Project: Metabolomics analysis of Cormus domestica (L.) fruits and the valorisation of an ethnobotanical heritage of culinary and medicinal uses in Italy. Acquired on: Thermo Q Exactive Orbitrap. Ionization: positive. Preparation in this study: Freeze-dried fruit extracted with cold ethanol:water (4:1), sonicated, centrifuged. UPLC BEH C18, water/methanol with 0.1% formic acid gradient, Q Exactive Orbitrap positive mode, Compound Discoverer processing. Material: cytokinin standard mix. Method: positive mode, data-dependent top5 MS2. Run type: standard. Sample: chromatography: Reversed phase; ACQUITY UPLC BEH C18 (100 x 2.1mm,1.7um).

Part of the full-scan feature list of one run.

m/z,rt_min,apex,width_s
297.279,0.04,2.6e5,249
155.034,0.04,1.9e5,51
154.050,0.04,1.8e5,22
148.976,0.08,1.3e6,6
240.180,0.09,2.0e5,24
135.032,0.09,1.6e5,7
163.956,0.12,1.6e5,14
273.167,0.12,1.5e5,6
148.976,0.15,1.3e6,10
130.982,0.16,4.6e5,29
300.290,0.16,1.3e5,12
252.973,0.18,7.5e5,26
94.955,0.18,2.1e5,18
120.102,0.18,1.6e5,13
143.950,0.18,1.6e5,16
285.000,0.18,1.5e5,9
300.298,0.18,1.3e5,11
128.107,0.18,1.2e5,5
138.055,0.19,5.5e5,26
195.174,0.20,1.3e5,10
179.992,0.22,1.5e5,19
156.102,0.22,1.3e5,14
150.951,0.23,3.4e5,22
159.962,0.23,2.9e5,26
143.002,0.23,2.1e5,29
168.102,0.23,1.1e5,9
111.044,0.25,7.4e5,347
153.054,0.25,6.5e5,6
83.085,0.25,2.0e5,16
98.060,0.25,1.4e5,10
195.138,0.25,1.3e5,4
95.049,0.25,1.3e5,8
175.096,0.25,1.3e5,8
181.033,0.25,1.2e5,7
158.027,0.25,1.1e5,10
144.001,0.27,1.9e5,28
148.976,0.29,1.3e6,5
146.081,0.29,8.4e5,297
225.185,0.29,1.5e5,12
116.972,0.30,9.7e5,201
103.955,0.30,6.0e5,25
251.973,0.30,3.1e5,155
128.980,0.30,1.3e5,9
153.054,0.34,5.6e5,3
273.167,0.34,1.3e5,8
152.016,0.34,1.2e5,7
161.044,0.36,1.5e5,12
141.127,0.36,1.3e5,4
133.049,0.36,1.3e5,10
100.932,0.37,2.1e5,172
118.942,0.38,1.4e6,29
136.953,0.38,1.4e6,29
122.974,0.38,1.1e6,212
153.054,0.38,6.6e5,3
131.974,0.38,5.1e5,156
164.948,0.38,4.5e5,30
139.963,0.38,3.7e5,88
140.940,0.38,3.5e5,143
122.929,0.38,1.8e5,7
198.985,0.40,1.2e6,3
158.003,0.40,1.1e6,3
106.992,0.40,1.0e6,3
152.997,0.40,7.5e5,5
128.070,0.40,3.6e5,26
149.972,0.40,3.5e5,5
140.961,0.40,2.7e5,8
162.959,0.41,1.2e6,26
167.963,0.41,1.2e6,29
177.007,0.41,1.1e6,3
158.012,0.41,1.0e6,3
166.986,0.41,1.0e6,3
86.993,0.41,8.4e5,4
153.007,0.41,8.0e5,3
181.002,0.41,7.5e5,4
106.963,0.41,7.3e5,3
191.023,0.41,7.1e5,4
169.960,0.41,6.6e5,29
142.035,0.41,6.4e5,4
147.014,0.41,6.4e5,4
132.998,0.41,5.8e5,4
171.959,0.41,4.9e5,29
146.944,0.41,3.8e5,17
186.958,0.41,3.8e5,5
126.937,0.41,3.8e5,27
123.014,0.41,3.2e5,6
139.924,0.41,2.1e5,28
267.268,0.41,1.8e5,28
115.036,0.44,9.2e5,173
156.042,0.44,9.1e5,3
304.261,0.44,7.3e5,7
171.062,0.44,4.1e5,5
104.107,0.45,5.4e5,4
203.052,0.47,1.2e6,3
106.086,0.47,9.2e5,4
241.954,0.47,1.5e5,10
196.008,0.47,1.4e5,6
127.073,0.48,1.0e6,3
179.992,0.48,1.4e5,21
88.112,0.49,1.3e6,2
116.070,0.49,7.9e5,396
108.081,0.49,6.8e5,3
154.044,0.49,6.7e5,4
138.091,0.49,6.1e5,6
166.086,0.49,5.8e5,3
224.128,0.49,5.8e5,2
131.070,0.49,3.9e5,341
130.123,0.49,2.9e5,6
160.133,0.49,2.8e5,6
143.081,0.49,2.5e5,180
140.070,0.49,2.0e5,10
263.237,0.49,2.0e5,17
203.128,0.49,1.9e5,7
108.044,0.49,1.8e5,35
139.086,0.49,1.6e5,16
162.055,0.49,1.5e5,11
86.953,0.49,1.5e5,9
133.049,0.49,1.5e5,5
128.107,0.49,1.5e5,23
124.039,0.51,1.1e6,308
89.060,0.51,1.1e6,7
113.060,0.51,9.2e5,341
222.112,0.51,9.0e5,4
208.133,0.51,8.7e5,4
138.055,0.51,7.4e5,292
157.083,0.51,7.4e5,9
152.128,0.51,6.9e5,4
130.050,0.51,6.8e5,241
166.122,0.51,6.3e5,3
191.023,0.51,5.5e5,4
146.154,0.51,5.5e5,4
130.086,0.51,4.9e5,362
143.034,0.51,4.6e5,215
144.138,0.51,4.5e5,7
132.102,0.51,4.4e5,295
196.154,0.51,4.0e5,11
128.070,0.51,3.8e5,282
152.070,0.51,3.8e5,44
240.180,0.51,3.6e5,5
144.065,0.51,3.3e5,250
214.988,0.51,3.1e5,12
186.012,0.51,2.7e5,153
169.046,0.51,2.5e5,7
167.118,0.51,2.4e5,148
119.987,0.51,2.4e5,7
223.979,0.51,1.7e5,40
160.097,0.51,1.7e5,5
156.102,0.51,1.7e5,34
79.021,0.51,1.6e5,7
187.097,0.51,1.5e5,14
153.066,0.51,1.4e5,16
126.981,0.52,7.3e5,6
151.005,0.52,5.4e5,4
158.012,0.52,4.5e5,7
175.988,0.52,4.2e5,17
154.955,0.52,3.5e5,11
127.964,0.52,2.0e5,7
158.081,0.52,1.8e5,145
88.968,0.52,1.4e5,6
145.990,0.54,6.8e5,11
171.979,0.54,5.8e5,16
173.977,0.54,3.1e5,25
184.989,0.54,2.8e5,204
157.978,0.54,2.3e5,19
163.956,0.54,2.3e5,43
94.955,0.54,2.0e5,59
193.086,0.54,1.7e5,7
180.034,0.54,1.5e5,5
236.990,0.54,1.4e5,12
160.013,0.55,3.8e5,217
168.008,0.55,1.7e5,7
181.033,0.55,1.7e5,6
175.976,0.55,1.6e5,11
300.290,0.58,1.5e5,9
157.018,0.59,5.4e5,228
140.996,0.59,2.8e5,174
223.205,0.59,1.6e5,15
153.054,0.60,6.9e5,12
126.987,0.60,1.5e5,7
256.235,0.62,5.3e5,187
180.073,0.62,1.6e5,53
300.298,0.62,1.4e5,3
72.937,0.62,1.3e5,15
146.994,0.63,1.3e5,3
157.963,0.64,7.5e5,16
161.973,0.64,2.2e5,134
146.937,0.64,2.1e5,127
106.963,0.64,1.4e5,12
134.987,0.64,1.4e5,3
178.963,0.66,5.5e5,181
152.969,0.66,3.9e5,7
173.961,0.66,1.7e5,5
95.049,0.66,1.7e5,7
133.049,0.66,1.5e5,7
158.027,0.66,1.5e5,16
137.025,0.66,1.3e5,15
137.046,0.67,1.5e5,4
151.045,0.67,1.4e5,5
71.085,0.67,1.3e5,9
185.013,0.69,2.9e5,78
188.008,0.69,2.1e5,34
189.005,0.69,1.9e5,24
145.966,0.69,1.6e5,5
165.024,0.69,1.4e5,7
79.021,0.69,1.4e5,4
163.018,0.70,9.1e5,6
201.023,0.70,6.9e5,6
145.049,0.70,6.2e5,238
172.942,0.70,1.6e5,15
130.123,0.70,1.2e5,7
75.044,0.71,6.3e5,8
186.992,0.71,6.1e5,7
146.980,0.71,5.7e5,145
168.997,0.71,4.1e5,6
155.974,0.71,3.8e5,7
126.937,0.71,3.7e5,125
135.023,0.71,3.4e5,7
146.974,0.71,2.7e5,6
141.921,0.71,1.9e5,39
157.974,0.71,1.8e5,30
285.000,0.71,1.7e5,19
324.217,0.71,1.5e5,11
195.099,0.71,1.2e5,5
123.964,0.73,1.1e6,14
200.972,0.73,6.0e5,180
146.944,0.73,2.5e5,119
105.954,0.73,2.0e5,16
128.934,0.73,2.0e5,117
152.951,0.73,1.7e5,27
192.979,0.73,1.7e5,19
121.051,0.77,2.1e5,8
187.097,0.77,1.5e5,3
225.185,0.77,1.4e5,8
144.982,0.78,1.3e6,113
139.988,0.78,1.9e5,140
193.086,0.78,1.4e5,7
142.961,0.78,1.3e5,11
158.003,0.80,2.1e5,147
126.971,0.80,1.8e5,118
153.055,0.81,6.4e5,13
150.951,0.81,3.1e5,16
191.179,0.81,1.3e5,11
152.047,0.82,1.2e6,199
154.044,0.82,4.2e5,142
190.979,0.82,2.3e5,61
437.345,0.82,1.9e5,144
273.167,0.82,1.5e5,19
153.066,0.82,1.3e5,8
148.097,0.84,1.8e5,142
300.289,0.84,1.4e5,5
154.086,0.84,1.3e5,12
168.013,0.85,2.5e5,118
95.049,0.85,1.4e5,6
168.102,0.85,1.4e5,6
165.055,0.85,1.3e5,8
142.939,0.85,1.3e5,6
181.033,0.85,1.3e5,12
153.055,0.92,6.8e5,11
153.956,0.92,1.8e5,28
179.992,0.92,1.6e5,15
98.060,0.92,1.6e5,8
145.997,0.92,1.6e5,14
141.127,0.92,1.5e5,11
209.153,0.92,1.4e5,14
227.175,0.92,1.4e5,9
119.950,0.93,1.3e5,12
300.290,0.93,1.3e5,7
149.940,0.95,1.9e5,105
228.196,0.95,1.7e5,38
286.282,0.95,1.6e5,19
146.994,0.95,1.5e5,23
130.123,0.95,1.4e5,16
110.009,0.95,1.3e5,5
107.001,0.95,1.3e5,24
177.055,0.95,1.3e5,7
300.298,0.96,1.6e5,12
269.211,0.97,2.2e5,342
161.044,0.97,1.8e5,41
152.016,0.97,1.7e5,11
139.039,0.99,5.9e5,45
143.002,0.99,2.3e5,135
189.005,0.99,1.5e5,9
107.960,0.99,1.5e5,5
133.049,0.99,1.5e5,13
142.961,0.99,1.4e5,8
148.976,1.00,1.3e6,26
72.937,1.01,1.2e5,5
158.027,1.03,1.2e5,8
153.054,1.06,7.0e5,7
225.185,1.06,1.6e5,12
175.096,1.06,1.4e5,7
219.210,1.06,1.4e5,11
211.169,1.06,1.4e5,18
128.107,1.07,1.5e5,26
151.045,1.07,1.4e5,25
285.242,1.07,1.2e5,6
167.971,1.08,1.2e6,132
180.979,1.08,1.5e5,12
124.076,1.08,1.4e5,8
155.070,1.10,3.3e5,228
108.081,1.10,2.2e5,132
148.943,1.10,1.8e5,116
273.167,1.10,1.4e5,20
95.049,1.10,1.4e5,11
188.092,1.10,1.3e5,17
191.179,1.10,1.3e5,7
130.932,1.10,1.2e5,7
150.112,1.11,2.7e5,217
229.180,1.11,1.7e5,40
297.242,1.11,1.6e5,37
105.954,1.11,1.3e5,6
160.097,1.11,1.2e5,34
263.237,1.12,1.9e5,54
319.079,1.12,1.9e5,77
107.001,1.12,1.4e5,17
192.980,1.12,1.3e5,9
236.114,1.14,1.3e6,7
145.997,1.14,1.4e5,5
300.290,1.16,1.5e5,15
173.961,1.18,1.4e5,6
154.086,1.19,1.4e5,15
157.978,1.22,1.5e5,6
153.054,1.23,7.4e5,8
163.965,1.23,6.1e5,198
117.054,1.23,5.7e5,182
141.127,1.23,1.4e5,34
128.980,1.23,1.4e5,7
149.096,1.23,1.3e5,11
119.975,1.27,1.7e5,134
219.159,1.27,1.3e5,7
135.101,1.27,1.3e5,17
148.976,1.29,1.4e6,9
179.992,1.29,1.6e5,17
137.025,1.29,1.5e5,29
189.005,1.29,1.4e5,11
146.961,1.29,1.3e5,6
181.133,1.30,1.7e5,146
228.196,1.30,1.4e5,7
225.185,1.30,1.4e5,19
319.284,1.30,1.4e5,9
138.991,1.32,1.2e5,5
267.268,1.33,2.0e5,130
140.070,1.33,1.8e5,137
153.956,1.33,1.7e5,28
149.096,1.33,1.4e5,5
175.096,1.33,1.4e5,21
279.232,1.33,1.4e5,7
99.080,1.34,1.2e6,284
87.044,1.34,8.2e5,234
139.039,1.34,6.3e5,25
286.282,1.34,1.6e5,6
300.298,1.34,1.4e5,14
144.001,1.36,2.0e5,123
142.961,1.36,1.5e5,20
128.980,1.37,1.4e5,8
241.954,1.37,1.4e5,25
148.976,1.39,1.3e6,5
135.945,1.40,3.1e5,119
195.099,1.40,1.5e5,11
164.093,1.41,5.3e5,9
159.962,1.41,4.1e5,6
166.964,1.41,3.0e5,54
163.956,1.41,1.4e5,17
174.149,1.41,1.4e5,9
130.923,1.41,1.3e5,7
126.987,1.41,1.2e5,12
108.044,1.44,1.5e5,49
79.021,1.44,1.2e5,8
136.039,1.45,1.8e5,38
223.205,1.45,1.7e5,44
152.016,1.45,1.6e5,37
134.035,1.45,1.3e5,12
188.092,1.45,1.3e5,11
195.113,1.48,1.5e5,58
123.055,1.49,1.4e6,423
155.034,1.49,1.9e5,79
149.132,1.49,1.6e5,144
138.091,1.49,1.5e5,68
119.950,1.49,1.5e5,45
209.153,1.49,1.5e5,18
145.997,1.49,1.4e5,26
285.242,1.49,1.4e5,9
149.045,1.49,1.4e5,14
151.045,1.49,1.4e5,7
169.047,1.49,1.1e5,7
127.039,1.51,1.4e6,314
113.023,1.51,8.5e5,232
153.054,1.51,6.8e5,9
135.080,1.51,3.6e5,391
300.298,1.51,1.6e5,7
147.965,1.52,2.5e5,133
163.940,1.52,2.1e5,109
165.024,1.52,1.4e5,61
195.174,1.52,1.4e5,17
250.971,1.54,3.3e5,54
152.951,1.54,2.1e5,109
125.002,1.54,2.0e5,125
94.955,1.54,1.6e5,6
173.961,1.54,1.3e5,17
146.961,1.54,1.1e5,7
273.167,1.56,1.5e5,18
